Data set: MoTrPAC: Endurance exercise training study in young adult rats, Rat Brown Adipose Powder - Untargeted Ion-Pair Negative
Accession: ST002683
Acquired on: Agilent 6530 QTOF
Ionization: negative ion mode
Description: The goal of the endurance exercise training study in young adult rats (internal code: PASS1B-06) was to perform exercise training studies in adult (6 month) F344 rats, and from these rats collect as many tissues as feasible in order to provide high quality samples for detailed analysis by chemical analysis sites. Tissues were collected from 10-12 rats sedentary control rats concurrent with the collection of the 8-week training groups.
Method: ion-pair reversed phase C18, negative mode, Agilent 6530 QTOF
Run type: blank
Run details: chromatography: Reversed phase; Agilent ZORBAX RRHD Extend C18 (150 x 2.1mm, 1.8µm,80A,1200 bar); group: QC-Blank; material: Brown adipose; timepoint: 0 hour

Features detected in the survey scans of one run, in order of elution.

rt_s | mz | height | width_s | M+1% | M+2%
798 | 818.055 | 1.6e3 | 5 | - | -
798 | 877.056 | 1.6e3 | 16 | - | -
798 | 871.059 | 1.5e3 | 10 | - | -
799 | 617.029 | 4.6e3 | 53 | - | -
799 | 503.016 | 4.4e3 | 51 | - | -
799 | 723.041 | 4.3e3 | 58 | - | -
799 | 513.013 | 3.8e3 | 27 | - | -
799 | 779.047 | 3.4e3 | 53 | - | -
799 | 481.013 | 3.2e3 | 11 | - | -
799 | 763.044 | 3.0e3 | 19 | 73 | -
799 | 459.005 | 3.0e3 | 28 | - | -
799 | 678.038 | 2.8e3 | 8 | - | -
799 | 807.039 | 2.7e3 | 23 | - | -
799 | 604.034 | 2.7e3 | 17 | - | -
799 | 841.051 | 2.3e3 | 33 | - | -
799 | 911.002 | 1.9e3 | 23 | - | -
799 | 776.047 | 1.8e3 | 23 | - | -
799 | 351.005 | 1.6e3 | 10 | - | -
799 | 750.049 | 1.6e3 | 18 | - | -
799 | 377.006 | 1.5e3 | 12 | - | -
800 | 693.039 | 4.6e3 | 24 | - | -
800 | 485.013 | 3.7e3 | 38 | - | -
800 | 608.037 | 3.2e3 | 31 | - | -
800 | 644.035 | 3.1e3 | 15 | - | -
800 | 815.042 | 2.8e3 | 20 | - | -
800 | 590.038 | 2.7e3 | 12 | - | -
800 | 578.036 | 2.5e3 | 18 | - | -
800 | 813.054 | 2.4e3 | 15 | - | -
800 | 392.997 | 2.3e3 | 25 | - | -
800 | 449.015 | 2.3e3 | 7 | - | -
800 | 572.012 | 2.2e3 | 28 | - | -
800 | 843.057 | 2.0e3 | 14 | - | -
800 | 752.036 | 1.8e3 | 11 | - | -
800 | 336.992 | 1.7e3 | 11 | - | -
800 | 374.994 | 1.7e3 | 7 | - | -
800 | 896.980 | 1.5e3 | 11 | - | -
801 | 495.010 | 4.4e3 | 25 | - | -
801 | 603.030 | 4.0e3 | 65 | - | -
801 | 803.045 | 3.1e3 | 19 | - | -
801 | 676.038 | 2.8e3 | 23 | - | -
801 | 594.031 | 2.7e3 | 51 | - | -
801 | 131.945 | 2.6e3 | 23 | - | -
801 | 358.197 | 2.5e3 | 13 | - | -
801 | 770.048 | 2.3e3 | 18 | - | -
801 | 867.052 | 2.2e3 | 15 | - | -
801 | 357.001 | 2.0e3 | 4 | - | -
801 | 885.065 | 1.7e3 | 32 | - | -
801 | 415.007 | 1.6e3 | 8 | - | -
801 | 905.052 | 1.5e3 | 33 | - | -
802 | 709.037 | 4.8e3 | 60 | - | -
802 | 607.033 | 4.5e3 | 51 | - | -
802 | 115.921 | 3.9e3 | 63 | - | -
802 | 539.022 | 3.8e3 | 17 | - | -
802 | 795.048 | 3.4e3 | 48 | - | -
802 | 588.024 | 2.8e3 | 22 | - | -
802 | 443.006 | 2.7e3 | 10 | - | -
802 | 568.016 | 2.5e3 | 34 | - | -
802 | 514.021 | 2.4e3 | 23 | - | -
802 | 831.056 | 2.3e3 | 51 | - | -
802 | 746.053 | 2.3e3 | 8 | - | -
802 | 851.050 | 2.3e3 | 22 | - | -
802 | 790.043 | 2.1e3 | 12 | - | -
802 | 863.059 | 2.0e3 | 36 | 50 | -
802 | 542.021 | 1.8e3 | 22 | - | -
803 | 673.041 | 4.5e3 | 49 | - | -
803 | 573.023 | 4.5e3 | 28 | - | -
803 | 705.039 | 4.3e3 | 50 | - | -
803 | 721.041 | 4.2e3 | 58 | - | -
803 | 737.042 | 4.1e3 | 58 | - | -
803 | 509.014 | 3.8e3 | 29 | - | -
803 | 507.013 | 3.6e3 | 18 | - | -
803 | 666.039 | 3.3e3 | 40 | - | -
803 | 600.029 | 3.2e3 | 30 | - | -
803 | 791.046 | 3.2e3 | 54 | - | -
803 | 439.006 | 3.1e3 | 27 | - | -
803 | 437.008 | 2.9e3 | 32 | - | -
803 | 407.001 | 2.5e3 | 6 | - | -
803 | 427.002 | 2.4e3 | 16 | - | -
803 | 734.051 | 2.4e3 | 16 | - | -
803 | 516.024 | 2.3e3 | 56 | - | -
803 | 857.064 | 2.1e3 | 7 | - | -
803 | 558.031 | 2.0e3 | 23 | - | -
803 | 875.048 | 1.8e3 | 9 | - | -
803 | 800.046 | 1.6e3 | 10 | - | -
803 | 1124.209 | 1.5e3 | 22 | - | -
803 | 899.055 | 1.5e3 | 40 | - | -
804 | 687.039 | 4.4e3 | 40 | - | -
804 | 559.030 | 4.3e3 | 50 | - | -
804 | 521.013 | 4.1e3 | 27 | - | -
804 | 777.045 | 3.9e3 | 48 | - | -
804 | 765.045 | 3.6e3 | 54 | - | -
804 | 596.032 | 3.5e3 | 45 | - | -
804 | 614.032 | 3.4e3 | 35 | - | -
804 | 610.036 | 3.3e3 | 51 | - | -
804 | 686.045 | 2.8e3 | 33 | - | -
804 | 670.041 | 2.7e3 | 23 | - | -
804 | 532.021 | 2.6e3 | 35 | - | -
804 | 550.025 | 2.5e3 | 9 | - | -
804 | 837.049 | 2.5e3 | 51 | - | -
804 | 869.061 | 2.4e3 | 58 | - | -
804 | 336.990 | 1.9e3 | 11 | - | -
804 | 772.043 | 1.9e3 | 18 | - | -
804 | 901.053 | 1.6e3 | 20 | - | -
804 | 899.043 | 1.6e3 | 13 | - | -
805 | 571.030 | 4.7e3 | 29 | - | -
805 | 621.036 | 4.7e3 | 61 | 65 | -
805 | 681.029 | 4.7e3 | 31 | 57 | -
805 | 589.028 | 4.6e3 | 16 | - | -
805 | 585.028 | 4.6e3 | 31 | - | -
805 | 509.008 | 3.6e3 | 9 | - | -
805 | 815.054 | 3.2e3 | 29 | - | -
805 | 463.007 | 3.0e3 | 27 | - | -
805 | 809.044 | 2.7e3 | 54 | - | -
805 | 829.050 | 2.7e3 | 25 | - | -
805 | 638.035 | 2.6e3 | 39 | - | -
805 | 62.988 | 2.2e3 | 36 | - | -
805 | 839.052 | 2.1e3 | 35 | - | -
806 | 675.037 | 4.8e3 | 53 | - | -
806 | 703.041 | 3.8e3 | 55 | - | -
806 | 735.044 | 3.7e3 | 60 | - | -
806 | 769.047 | 3.6e3 | 51 | - | -
806 | 805.048 | 3.6e3 | 49 | 61 | 81
806 | 501.009 | 3.5e3 | 25 | - | -
806 | 678.041 | 3.3e3 | 28 | - | -
806 | 760.047 | 2.7e3 | 48 | - | -
806 | 835.049 | 2.5e3 | 30 | - | -
806 | 552.017 | 2.3e3 | 11 | - | -
806 | 845.051 | 2.2e3 | 52 | - | -
806 | 762.052 | 2.1e3 | 20 | - | -
806 | 853.058 | 1.9e3 | 22 | - | -
806 | 859.055 | 1.8e3 | 53 | - | -
806 | 112.986 | 1.6e3 | 10 | - | -
806 | 852.066 | 1.5e3 | 6 | - | -
807 | 639.035 | 4.6e3 | 58 | - | -
807 | 729.041 | 4.3e3 | 50 | - | -
807 | 541.009 | 4.0e3 | 25 | - | -
807 | 632.027 | 3.3e3 | 33 | - | -
807 | 801.046 | 3.1e3 | 45 | 56 | -
807 | 660.041 | 2.9e3 | 34 | - | -
807 | 618.029 | 2.8e3 | 30 | - | -
807 | 827.049 | 2.5e3 | 34 | - | -
807 | 395.244 | 2.0e3 | 4 | - | -
808 | 679.035 | 4.8e3 | 55 | - | -
808 | 585.017 | 4.0e3 | 14 | - | -
808 | 775.046 | 3.7e3 | 47 | - | -
808 | 789.050 | 3.4e3 | 29 | - | -
808 | 528.069 | 3.2e3 | 6 | - | -
808 | 654.045 | 3.1e3 | 25 | - | -
808 | 672.046 | 3.1e3 | 46 | - | -
808 | 797.049 | 3.0e3 | 52 | - | -
808 | 704.045 | 2.9e3 | 31 | - | -
808 | 817.052 | 2.8e3 | 48 | - | -
808 | 580.029 | 2.8e3 | 14 | - | -
808 | 606.026 | 2.8e3 | 24 | - | -
808 | 833.054 | 2.7e3 | 39 | - | -
808 | 811.053 | 2.5e3 | 58 | - | -
808 | 636.036 | 2.2e3 | 14 | - | -
808 | 548.019 | 2.1e3 | 12 | - | -
808 | 873.055 | 1.6e3 | 35 | - | -
808 | 875.062 | 1.5e3 | 22 | - | -
809 | 711.038 | 4.8e3 | 57 | - | -
809 | 747.042 | 4.4e3 | 49 | - | -
809 | 577.019 | 4.4e3 | 25 | - | -
809 | 733.042 | 4.3e3 | 56 | - | -
809 | 755.046 | 4.0e3 | 50 | 70 | -
809 | 767.047 | 3.8e3 | 54 | - | -
809 | 745.038 | 3.8e3 | 32 | - | -
809 | 555.354 | 3.7e3 | 4 | - | -
809 | 771.046 | 3.7e3 | 49 | - | -
809 | 451.007 | 3.7e3 | 33 | - | -
809 | 646.033 | 3.5e3 | 52 | - | -
809 | 717.044 | 3.4e3 | 35 | - | -
809 | 793.046 | 3.3e3 | 18 | - | -
809 | 763.041 | 3.2e3 | 46 | - | -
809 | 648.035 | 3.1e3 | 31 | - | -
809 | 781.049 | 3.1e3 | 38 | - | -
809 | 708.041 | 3.0e3 | 22 | - | -
809 | 600.022 | 2.9e3 | 20 | - | -
809 | 712.050 | 2.6e3 | 20 | - | -
809 | 566.021 | 2.5e3 | 7 | - | -
809 | 668.039 | 2.4e3 | 43 | - | -
809 | 443.000 | 2.0e3 | 14 | - | -
809 | 397.001 | 1.6e3 | 28 | - | -
809 | 854.055 | 1.6e3 | 13 | - | -
809 | 883.062 | 1.6e3 | 18 | - | -
810 | 655.035 | 4.7e3 | 31 | - | -
810 | 713.037 | 4.5e3 | 32 | - | -
810 | 685.039 | 4.1e3 | 59 | - | -
810 | 694.042 | 3.9e3 | 37 | - | -
810 | 751.043 | 3.9e3 | 50 | - | -
810 | 598.032 | 3.2e3 | 41 | - | -
810 | 658.041 | 3.2e3 | 26 | - | -
810 | 612.028 | 3.2e3 | 21 | - | -
810 | 793.049 | 3.0e3 | 28 | - | -
810 | 740.046 | 2.9e3 | 53 | - | -
810 | 664.040 | 2.9e3 | 39 | - | -
810 | 819.053 | 2.8e3 | 31 | 68 | 108
810 | 554.018 | 1.9e3 | 14 | - | -
810 | 881.056 | 1.8e3 | 42 | - | -
810 | 816.061 | 1.7e3 | 11 | - | -
